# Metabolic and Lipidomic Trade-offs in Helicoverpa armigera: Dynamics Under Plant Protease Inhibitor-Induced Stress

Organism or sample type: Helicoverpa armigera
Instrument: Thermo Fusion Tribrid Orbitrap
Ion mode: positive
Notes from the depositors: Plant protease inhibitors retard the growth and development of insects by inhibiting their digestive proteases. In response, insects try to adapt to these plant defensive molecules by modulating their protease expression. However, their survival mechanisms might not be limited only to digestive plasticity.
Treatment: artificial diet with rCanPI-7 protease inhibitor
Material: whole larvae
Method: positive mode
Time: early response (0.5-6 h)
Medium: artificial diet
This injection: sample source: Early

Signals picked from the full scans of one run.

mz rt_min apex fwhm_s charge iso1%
619.492 9.78 2.6e5 20 - -
516.440 9.78 2.4e5 13 1 43
608.489 9.78 2.3e5 13 - -
772.550 9.78 2.3e5 23 - -
619.503 9.78 2.2e5 37 - -
566.478 9.78 2.0e5 46 - -
429.373 9.78 1.5e5 7 - -
549.452 9.78 1.4e5 15 - -
894.524 9.78 1.2e5 7 - -
278.220 9.78 8.3e4 44 - -
453.334 9.81 9.7e5 11 1 34
677.534 9.81 5.7e5 9 - -
427.378 9.81 3.7e5 18 - -
942.850 9.81 3.6e5 9 - -
469.329 9.81 3.4e5 23 - -
850.459 9.81 3.4e5 9 1 50
720.541 9.81 2.3e5 14 - -
620.524 9.81 1.8e5 35 - -
788.578 9.81 1.4e5 9 - -
447.347 9.84 9.2e5 24 1 38
672.577 9.84 2.7e5 11 - -
655.479 9.84 2.3e5 13 - -
475.390 9.84 1.9e5 13 - -
538.520 9.87 7.0e5 25 - -
295.227 9.87 6.5e5 18 1 24
780.489 9.87 5.7e5 13 - -
277.216 9.87 5.2e5 35 - -
938.511 9.87 4.8e5 18 1 41
738.546 9.87 3.9e5 14 - -
496.509 9.87 3.7e5 18 - -
860.495 9.87 3.7e5 14 1 35
598.505 9.87 3.0e5 18 - -
597.488 9.87 3.0e5 9 - -
738.469 9.87 3.0e5 16 - -
764.559 9.87 2.5e5 11 - -
642.531 9.87 2.3e5 7 - -
393.409 9.87 2.2e5 13 - -
299.258 9.87 2.1e5 14 - -
887.515 9.87 2.0e5 9 - -
835.534 9.90 1.0e6 13 1 56
1192.311 9.90 8.1e5 9 2 132
1171.286 9.90 4.7e5 7 2 71
857.516 9.90 4.4e5 11 - -
614.537 9.90 4.3e5 20 1 48
700.548 9.90 3.2e5 20 - -
431.386 9.90 2.2e5 16 - -
475.379 9.90 1.8e5 16 - -
725.560 9.90 1.6e5 20 - -
789.528 9.90 1.4e5 9 - -
263.237 9.90 1.4e5 13 - -
489.313 9.90 1.4e5 50 - -
496.421 9.90 1.2e5 35 - -
734.535 9.90 1.2e5 16 - -
312.165 9.90 8.6e4 40 - -
639.531 9.93 9.0e5 9 - -
791.545 9.93 8.9e5 9 2 114
824.594 9.93 7.1e5 13 1 58
1181.320 9.93 6.3e5 9 2 131
787.063 9.93 5.1e5 11 - -
774.128 9.93 4.5e5 13 - -
750.031 9.93 3.5e5 9 2 116
780.634 9.93 3.4e5 11 - -
760.549 9.93 3.2e5 18 - -
830.572 9.93 3.1e5 18 - -
1182.279 9.93 3.0e5 9 1 102
775.117 9.93 2.9e5 11 - -
788.079 9.93 2.8e5 11 - -
319.282 9.93 2.8e5 404 - -
780.465 9.93 2.8e5 11 - -
1139.805 9.93 2.6e5 7 - -
645.497 9.93 2.1e5 18 - -
661.515 9.93 2.0e5 9 - -
765.513 9.93 1.8e5 9 - -
538.448 9.93 1.5e5 18 - -
700.492 9.96 8.4e5 18 - -
426.431 9.99 5.8e5 16 1 31
497.513 9.99 1.1e5 7 - -
675.509 10.02 1.0e6 16 1 31
776.582 10.02 8.3e5 20 1 46
531.409 10.02 5.7e5 15 1 31
516.426 10.02 3.4e5 15 1 29
539.523 10.02 3.3e5 15 - -
482.405 10.02 1.3e5 5 - -
862.495 10.02 1.1e5 7 - -
540.463 10.02 8.1e4 17 - -
928.482 10.02 7.2e4 9 - -
726.507 10.05 3.8e5 21 1 54
620.491 10.05 9.3e4 13 - -
850.459 10.05 7.6e4 15 - -
471.384 10.05 6.4e4 9 - -
468.390 10.05 5.9e4 13 - -
902.577 10.08 1.1e6 15 1 53
617.515 10.08 8.2e5 17 1 42
885.551 10.08 1.9e5 7 1 60
305.269 10.08 1.6e5 25 - -
564.536 10.08 1.3e5 17 - -
553.390 10.08 1.1e5 15 - -
634.542 10.08 8.2e4 21 - -
563.467 10.08 7.4e4 9 - -
614.572 10.08 6.7e4 11 - -
609.469 10.08 6.3e4 15 - -
653.477 10.08 5.6e4 15 - -
521.382 10.08 5.1e4 9 - -
747.518 10.11 1.0e6 13 1 37
704.523 10.11 9.2e5 23 - -
570.510 10.11 7.5e5 15 1 34
407.291 10.11 7.4e5 20 1 26
528.499 10.11 4.7e5 17 1 39
769.501 10.11 4.1e5 17 1 57
760.513 10.11 4.0e5 19 1 49
705.555 10.11 3.8e5 18 1 41
701.496 10.11 3.1e5 16 - -
635.514 10.11 2.9e5 13 1 34
625.524 10.11 2.5e5 32 - -
589.483 10.11 2.4e5 21 1 43
534.488 10.11 2.0e5 19 1 34
791.483 10.11 1.7e5 13 1 47
710.474 10.11 1.5e5 13 - -
517.462 10.11 1.4e5 13 1 48
907.534 10.11 1.1e5 15 1 72
385.351 10.11 9.6e4 7 - -
702.537 10.11 8.7e4 19 - -
484.473 10.11 8.0e4 21 - -
711.498 10.11 7.7e4 17 - -
438.379 10.11 7.7e4 21 - -
490.426 10.11 7.0e4 19 - -
287.222 10.11 5.7e4 13 - -
371.316 10.11 4.3e4 15 - -
615.499 10.14 1.1e6 17 1 40
671.466 10.14 5.5e5 15 1 40
557.455 10.14 2.1e5 17 1 46
445.335 10.14 8.6e4 15 - -
782.494 10.14 7.9e4 13 - -
799.534 10.18 9.7e5 13 1 48
861.550 10.18 8.4e5 17 1 59
279.232 10.18 8.1e5 28 1 20
569.599 10.18 7.0e5 13 1 38
883.532 10.18 6.2e5 13 1 54
713.545 10.18 5.6e5 17 - -
623.463 10.18 1.5e5 17 - -
337.274 10.18 1.3e5 23 - -
462.361 10.18 8.3e4 19 - -
549.452 10.18 8.1e4 21 - -
425.363 10.18 5.2e4 17 - -
489.817 10.18 4.8e4 13 - -
603.460 10.18 4.7e4 7 - -
790.560 10.21 8.2e5 15 1 55
696.542 10.21 8.1e5 15 1 33
629.476 10.21 6.1e5 19 1 43
624.521 10.21 5.3e5 30 - -
297.243 10.21 4.7e5 21 1 22
607.494 10.21 4.2e5 19 1 44
739.536 10.21 3.9e5 17 1 52
705.527 10.21 3.8e5 23 1 25
808.511 10.21 2.4e5 12 1 57
677.533 10.21 2.3e5 7 1 41
905.514 10.21 2.0e5 13 1 66
758.535 10.21 1.7e5 10 1 51
511.328 10.21 1.6e5 13 - -
353.269 10.21 1.3e5 15 - -
624.555 10.21 1.2e5 15 1 43
747.602 10.21 9.3e4 12 - -
628.500 10.21 8.9e4 23 - -
516.478 10.21 7.3e4 9 - -
973.502 10.21 6.8e4 13 - -
445.289 10.21 5.4e4 14 - -
790.537 10.24 5.1e5 15 - -
736.534 10.24 3.1e5 12 1 38
681.473 10.24 3.0e5 12 1 51
623.536 10.24 2.1e5 17 1 39
617.455 10.24 1.8e5 15 1 38
429.373 10.24 1.4e5 21 - -
709.527 10.24 1.3e5 19 - -
965.706 10.24 1.2e5 10 1 48
872.565 10.24 8.8e4 12 - -
691.450 10.24 7.2e4 15 - -
725.512 10.24 7.0e4 8 - -
822.564 10.24 6.4e4 9 - -
341.305 10.24 6.0e4 13 - -
832.508 10.24 5.6e4 10 - -
452.395 10.24 5.0e4 8 - -
820.508 10.27 3.7e5 8 1 43
617.476 10.27 1.8e5 12 - -
406.330 10.27 1.6e5 17 - -
778.032 10.27 1.4e5 8 - -
537.479 10.27 8.6e4 25 - -
584.474 10.27 8.2e4 21 - -
467.302 10.27 7.9e4 19 - -
638.535 10.27 7.7e4 8 - -
628.552 10.31 1.8e5 8 - -
810.529 10.31 1.4e5 8 - -
768.496 10.31 1.1e5 8 - -
622.541 10.31 6.6e4 12 - -
490.462 10.34 5.9e5 8 1 29
608.525 10.34 4.4e5 13 - -
591.499 10.34 4.2e5 8 - -
654.568 10.34 4.0e5 8 - -
627.540 10.34 3.7e5 8 - -
866.576 10.34 3.6e5 10 - -
573.450 10.34 2.6e5 10 - -
758.472 10.34 2.2e5 8 - -
824.578 10.34 1.8e5 8 - -
423.420 10.34 1.3e5 10 - -
582.509 10.34 1.1e5 15 - -
714.546 10.37 6.2e5 8 - -
552.471 10.37 5.4e5 25 - -
573.488 10.37 3.9e5 11 - -
600.521 10.37 3.9e5 6 - -
788.535 10.37 2.4e5 15 - -
828.552 10.37 1.5e5 13 - -
677.525 10.40 6.6e5 14 - -
584.562 10.49 1.0e6 15 - -
718.539 10.49 4.7e5 12 - -
1174.812 10.54 6.5e5 10 - -
782.674 10.60 1.1e6 19 - -
854.576 10.60 6.1e5 26 - -
464.144 10.60 3.6e5 12 - -
635.525 10.71 4.2e5 22 - -
732.574 10.74 1.0e6 21 - -
826.606 10.74 9.4e5 29 1 59
1197.829 10.74 6.2e5 12 - -
1182.827 10.74 6.0e5 12 2 86
446.120 10.74 2.8e5 17 - -
794.565 10.77 1.1e6 24 - -
683.511 10.77 1.1e6 12 - -
727.576 10.77 1.1e6 22 1 37
885.546 10.77 9.2e5 14 - -
597.529 10.77 7.7e5 19 - -
723.541 10.77 7.0e5 21 1 45
617.515 10.77 6.9e5 16 1 53
673.529 10.77 6.5e5 16 1 36
369.351 10.77 6.2e5 9 - -
749.532 10.77 5.9e5 14 - -
537.489 10.77 5.4e5 10 - -
564.507 10.77 5.4e5 14 - -
599.544 10.77 4.3e5 10 - -
764.545 10.77 4.3e5 16 - -
698.514 10.77 4.1e5 12 - -
801.548 10.80 7.1e5 14 - -
532.470 10.80 6.3e5 9 - -
806.059 10.80 5.8e5 9 - -
504.478 10.80 4.4e5 16 - -
301.216 10.80 4.2e5 10 - -
762.528 10.80 3.9e5 14 - -
631.491 10.80 3.3e5 7 - -
574.481 10.80 2.9e5 7 - -
792.574 10.83 1.1e6 10 - -
700.572 10.83 9.0e5 10 - -
721.587 10.83 8.0e5 7 - -
599.465 10.83 6.8e5 5 1 39
569.497 10.83 6.5e5 12 - -
748.528 10.83 6.0e5 14 - -
691.539 10.83 4.5e5 10 - -
338.342 10.83 3.0e5 22 - -
563.504 10.86 9.1e5 16 - -
581.514 10.86 6.4e5 16 - -
559.472 10.86 4.4e5 9 - -
603.496 10.86 3.9e5 9 - -
598.541 10.89 5.2e5 21 - -
760.487 10.89 4.4e5 10 - -
305.269 10.89 1.8e5 10 - -
566.551 10.92 8.3e5 14 1 47
717.560 10.92 5.8e5 17 - -
693.578 10.92 5.6e5 9 - -
545.493 10.92 3.7e5 7 - -
562.519 10.92 3.5e5 16 - -
703.612 10.95 9.0e5 9 - -
703.605 10.95 5.4e5 9 - -
580.494 10.95 5.0e5 14 - -
610.541 10.95 3.9e5 12 - -
611.545 10.95 2.9e5 7 - -
742.488 10.97 7.3e5 7 - -
750.544 10.97 4.8e5 14 - -
527.483 10.97 1.8e5 7 - -
726.543 11.00 1.0e6 14 1 42
606.510 11.00 9.3e5 10 1 62
663.545 11.00 6.2e5 12 - -
539.504 11.00 5.0e5 8 - -
754.536 11.00 4.1e5 15 - -
556.530 11.00 2.9e5 8 - -
602.523 11.06 8.5e5 10 - -
593.514 11.06 2.9e5 10 - -
202.078 11.09 6.3e5 24 - -
752.560 11.09 3.3e5 8 - -
676.547 11.12 5.3e5 15 - -
785.521 11.17 6.7e5 10 - -
576.499 11.17 6.1e5 15 - -
554.515 11.17 5.3e5 15 - -
1174.357 11.20 1.1e6 17 2 187
794.061 11.20 8.8e5 27 - -
655.571 11.20 7.5e5 10 - -
792.159 11.20 6.4e5 15 - -
1172.843 11.20 5.2e5 17 - -
536.504 11.20 4.9e5 12 - -
865.579 11.20 4.8e5 19 - -
203.086 11.20 4.3e5 20 - -
1161.851 11.23 1.0e6 12 2 85
1186.854 11.23 7.2e5 17 - -
704.523 11.23 6.1e5 20 - -
784.507 11.26 8.8e5 19 - -
548.504 11.26 3.6e5 13 - -
705.556 11.28 1.1e6 17 - -
779.099 11.28 5.9e5 19 - -
592.567 11.28 4.0e5 15 - -
605.551 11.28 3.8e5 17 - -
662.532 11.28 2.8e5 17 - -
786.556 11.31 6.1e5 13 - -
554.550 11.31 4.3e5 13 - -
793.558 11.34 9.4e5 19 - -
789.600 11.34 5.8e5 20 - -
745.603 11.34 5.3e5 17 - -
564.536 11.34 3.0e5 10 - -
1187.364 11.37 8.5e5 15 2 124
1161.350 11.37 7.3e5 19 - -
594.509 11.37 7.3e5 19 - -
832.583 11.37 7.0e5 15 1 43
1198.356 11.37 6.2e5 10 2 136
874.556 11.37 5.5e5 20 - -
805.557 11.37 5.1e5 19 - -
848.540 11.37 4.8e5 12 - -
738.589 11.40 7.4e5 12 1 49
828.623 11.40 5.1e5 29 - -
875.559 11.40 4.9e5 13 - -
796.527 11.40 2.3e5 24 - -
468.478 11.40 2.1e5 19 - -
822.540 11.42 6.2e5 25 - -
547.473 11.42 2.9e5 8 - -
739.573 11.45 5.3e5 12 1 56
702.545 11.45 5.0e5 12 - -
556.530 11.45 4.9e5 10 - -
561.488 11.48 1.1e6 19 1 37
769.585 11.48 5.8e5 10 - -
587.465 11.48 3.0e5 17 - -
560.502 11.51 9.5e5 8 1 41
748.527 11.51 8.6e5 10 1 51
944.755 11.51 8.1e5 8 1 42
711.541 11.51 8.0e5 8 1 51
577.520 11.51 6.0e5 8 - -
790.559 11.51 5.7e5 15 1 33
572.489 11.51 5.2e5 15 1 39
544.509 11.51 3.7e5 10 - -
568.531 11.51 3.2e5 20 - -
602.513 11.51 3.1e5 12 - -
781.585 11.51 2.7e5 10 - -
550.520 11.51 2.1e5 14 - -
705.581 11.54 5.6e5 15 - -
514.483 11.54 1.9e5 19 - -
603.535 11.57 9.4e5 19 1 46
532.509 11.57 6.7e5 13 1 46
674.536 11.57 5.1e5 10 - -
746.613 11.57 4.9e5 14 - -
1178.012 11.57 3.6e5 10 - -
415.357 11.57 2.1e5 19 - -
634.572 11.59 8.7e5 12 - -
634.501 11.59 4.2e5 8 - -
591.499 11.59 3.2e5 17 - -
573.525 11.62 4.7e5 8 - -
613.481 11.62 4.2e5 17 1 44
433.368 11.62 2.2e5 17 - -
431.352 11.62 2.1e5 10 - -
578.514 11.65 1.1e6 15 1 44
655.471 11.65 1.0e6 12 1 45
714.544 11.65 9.2e5 12 1 32
744.587 11.65 6.6e5 15 - -
634.566 11.65 6.6e5 12 - -
515.413 11.65 5.8e5 12 1 37
1199.978 11.65 3.9e5 7 - -
497.457 11.65 3.0e5 19 - -
555.514 11.65 3.0e5 7 - -
1177.009 11.65 2.7e5 10 - -
661.552 11.65 1.9e5 10 - -
768.591 11.68 1.0e6 14 1 46
771.594 11.68 5.7e5 7 - -
792.550 11.68 4.2e5 19 - -
261.221 11.68 3.9e5 10 - -
557.454 11.68 3.8e5 10 1 56
792.596 11.68 2.7e5 7 - -
528.499 11.68 2.4e5 31 - -
926.745 11.68 2.3e5 10 - -
532.440 11.71 1.0e6 12 1 34
583.470 11.71 7.0e5 10 1 52
567.535 11.71 5.9e5 8 - -
656.583 11.71 5.1e5 10 - -
788.517 11.71 4.3e5 19 1 40
719.608 11.73 1.1e6 9 1 54
511.472 11.73 4.5e5 14 - -
584.563 11.73 3.3e5 12 - -
692.579 11.73 1.8e5 12 - -
760.638 11.76 8.5e5 9 - -
850.556 11.76 3.5e5 15 - -
622.541 11.79 8.7e5 12 1 43
1187.750 11.79 6.8e5 26 1 69
772.077 11.79 5.6e5 9 - -
534.525 11.79 3.4e5 10 - -
946.770 11.79 3.1e5 27 - -
804.623 11.79 2.9e5 19 - -
740.559 11.82 8.3e5 14 1 64
708.512 11.82 7.4e5 12 - -
707.491 11.82 7.3e5 10 - -
796.077 11.82 4.1e5 10 - -
